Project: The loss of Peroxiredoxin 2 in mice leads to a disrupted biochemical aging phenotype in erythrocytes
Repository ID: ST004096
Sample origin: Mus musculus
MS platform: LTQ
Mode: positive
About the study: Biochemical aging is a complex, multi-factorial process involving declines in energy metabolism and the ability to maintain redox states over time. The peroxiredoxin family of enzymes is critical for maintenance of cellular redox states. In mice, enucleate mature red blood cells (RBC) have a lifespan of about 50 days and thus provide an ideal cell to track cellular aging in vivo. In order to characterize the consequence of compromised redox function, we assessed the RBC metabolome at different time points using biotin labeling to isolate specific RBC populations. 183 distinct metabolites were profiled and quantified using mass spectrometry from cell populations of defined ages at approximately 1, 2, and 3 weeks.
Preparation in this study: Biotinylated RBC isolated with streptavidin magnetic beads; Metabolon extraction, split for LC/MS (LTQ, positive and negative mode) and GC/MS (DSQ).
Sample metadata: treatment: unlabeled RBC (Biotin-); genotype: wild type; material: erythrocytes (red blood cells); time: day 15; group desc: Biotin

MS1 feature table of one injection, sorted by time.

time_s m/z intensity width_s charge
10 410.9 6.7e3 6 -
19 411.2 7.6e3 12 -
28 394.4 3.2e4 9 -
32 218.1 1.0e4 8 -
32 234.1 3.4e4 4 -
32 179.0 1.8e4 6 -
32 132.3 9.1e3 5 -
32 119.0 6.3e4 3 1
32 150.2 2.8e4 2 -
32 138.1 1.8e4 4 -
32 134.1 1.1e4 4 -
32 278.3 7.6e3 20 -
33 164.9 6.0e4 3 -
33 162.1 7.3e3 4 -
33 139.0 2.9e4 5 -
33 299.2 1.3e4 7 -
33 118.2 7.2e3 6 -
34 285.1 7.8e3 5 -
34 133.0 6.5e4 4 -
35 356.8 1.5e4 2 -
35 372.8 1.4e4 2 -
35 273.1 1.2e4 3 -
35 301.2 9.5e3 7 -
35 440.8 9.4e3 2 -
35 305.0 9.1e3 3 1
35 255.1 1.8e4 4 -
35 289.0 1.1e4 3 -
35 156.1 1.0e4 2 -
35 508.7 7.4e3 2 -
35 351.1 7.1e3 3 -
35 340.9 6.8e3 2 -
36 239.2 1.8e4 6 -
36 141.2 1.5e4 7 -
36 307.1 7.6e3 2 -
36 152.1 5.1e4 6 -
36 188.2 1.3e4 2 -
36 644.7 8.2e3 3 -
37 582.7 4.8e4 4 -
37 464.7 2.6e4 4 -
37 752.5 2.3e4 4 -
